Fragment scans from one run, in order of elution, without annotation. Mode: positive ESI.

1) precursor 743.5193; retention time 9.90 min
245.1168 5
287.1629 5
315.1921 5
333.2014 6
335.2155 12
377.3229 4
431.2942 10
432.2929 5
433.3058 100
434.3083 26
435.3178 6
461.2035 5
505.3270 9
547.3925 8
614.4261 5
617.4199 14
655.4362 14
656.4368 12
657.4471 7
658.4579 4
697.4771 9
698.4811 5
701.4250 7
743.5264 7

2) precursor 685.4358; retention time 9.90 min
144.0970 1
173.0975 2
266.2601 1
269.1889 1
301.2287 2
307.2658 4
310.3173 1
323.2561 1
331.2307 1
361.2528 1
362.2599 1
365.3224 1
375.3189 1
377.3272 2
423.1926 2
475.2869 1
573.3036 9
574.3223 1
616.5245 1
616.5630 2
617.5345 2
619.4776 2
629.3724 22
630.3842 5
639.5779 1
682.5059 2
683.4298 2
685.4334 100

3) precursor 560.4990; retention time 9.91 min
109.1059 11
160.0195 8
174.1436 8
201.1646 15
208.1619 10
219.1762 31
251.1627 8
253.1413 11
276.1567 9
280.2556 9
284.3352 16
301.2146 30
301.3041 10
302.2119 12
305.2394 8
308.2906 8
340.3822 9
392.2421 10
479.2941 8
557.4805 11
558.3900 7
558.4631 8
560.4985 100

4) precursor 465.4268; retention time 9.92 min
112.1152 1
121.1054 1
152.0673 1
172.2117 1
183.1797 2
191.1016 1
209.1201 1
239.2343 1
268.2693 1
297.2446 1
310.3521 1
338.3829 1
340.3909 2
356.3919 1
362.1785 1
376.0846 1
403.3028 1
430.3376 1
463.4245 1
465.4267 100

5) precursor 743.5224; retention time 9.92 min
247.1284 10
252.1858 9
317.2069 18
333.2048 11
335.2182 35
336.2198 9
377.3205 25
431.2925 42
432.2950 14
433.3083 100
434.3064 21
449.3044 8
490.3031 20
492.3261 12
503.3195 13
505.3314 17
574.4044 9
603.4091 11
614.4349 19
615.4230 10
616.4429 8
655.4298 47
656.4316 16
657.4520 18
701.4326 19
725.5319 9
726.5151 7
741.4512 9

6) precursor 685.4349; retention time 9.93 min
145.1002 2
173.0969 3
179.1447 2
193.1198 5
221.1294 2
237.1136 2
264.2770 3
307.2629 2
327.2726 2
334.2192 2
361.2450 4
367.1473 2
375.2747 2
375.3082 3
385.1523 3
386.3893 2
393.3171 2
411.3416 2
417.3130 2
423.1966 3
573.3079 3
616.5229 10
617.5387 4
629.3737 17
630.3743 6
667.5838 2
683.5219 3
685.4365 100

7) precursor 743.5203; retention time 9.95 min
247.1251 14
251.1836 7
317.2049 8
333.1992 12
335.2175 18
367.1843 7
376.3064 8
377.3167 10
431.2934 43
432.2976 8
433.2606 7
433.3069 100
434.3111 25
490.2966 14
497.2786 14
503.3019 18
504.3117 12
505.3256 11
517.3257 14
574.4006 16
614.4288 46
615.4027 42
616.4133 9
617.4016 9
646.4089 10
655.4295 16
725.5256 9
726.5154 9

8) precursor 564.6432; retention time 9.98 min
97.1035 1
123.1201 1
139.0705 1
174.1302 1
253.1364 1
256.3070 1
281.2915 1
282.2777 2
282.3168 1
283.2794 1
284.3315 1
296.3422 1
298.3102 1
300.2881 1
310.3030 2
312.3433 1
313.3658 1
328.3505 1
367.4013 1
419.2434 1
475.2975 1
547.5599 1
548.5527 1
549.5752 1
562.5358 1
562.5723 1
562.6260 1
564.6408 100

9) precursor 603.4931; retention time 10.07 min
95.0845 1
107.0768 1
141.1347 1
185.0711 1
207.1004 1
211.1188 1
267.2780 1
279.0893 1
312.3431 1
323.2458 1
324.3688 1
338.2711 1
346.2921 1
354.3465 1
410.3195 1
435.3080 1
486.3741 1
512.5521 1
517.3506 1
544.0466 1
600.5484 1
601.3062 1
601.5167 1
601.5553 1
603.4955 100

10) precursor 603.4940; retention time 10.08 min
123.1145 1
173.1355 1
175.1478 1
177.1369 1
197.0013 1
207.0929 2
217.1151 1
223.1478 1
237.1161 1
248.1779 1
266.2230 1
301.3340 1
323.2633 1
326.3698 1
346.2883 1
435.3030 1
539.4048 1
543.5199 1
561.9081 1
600.5350 1
601.5020 1
601.5490 2
603.4943 100

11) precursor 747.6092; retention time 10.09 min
123.1201 2
185.1315 3
207.1003 2
263.2351 2
317.2057 2
318.2145 2
323.1798 2
337.2347 2
341.0281 2
377.3120 4
393.3208 3
415.2987 3
431.2958 2
433.3070 4
435.3167 9
436.3241 6
489.3472 3
494.3380 2
505.3320 2
575.5045 2
576.3797 2
618.4438 3
621.4428 2
657.4481 6
658.4557 4
745.5397 4
745.5933 4
747.6100 100

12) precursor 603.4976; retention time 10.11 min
123.1164 2
125.1077 2
136.0855 2
178.0606 2
207.1018 7
319.2279 3
321.2324 2
395.1977 2
471.3745 2
584.5364 3
600.5408 4
601.4811 6
601.5339 5
603.4931 100

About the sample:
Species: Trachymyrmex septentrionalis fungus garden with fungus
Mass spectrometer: maXis
Material: fungus garden
Strain: JKS1884
Method: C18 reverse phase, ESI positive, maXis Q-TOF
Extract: dichloromethane-methanol 2:1
Dataset: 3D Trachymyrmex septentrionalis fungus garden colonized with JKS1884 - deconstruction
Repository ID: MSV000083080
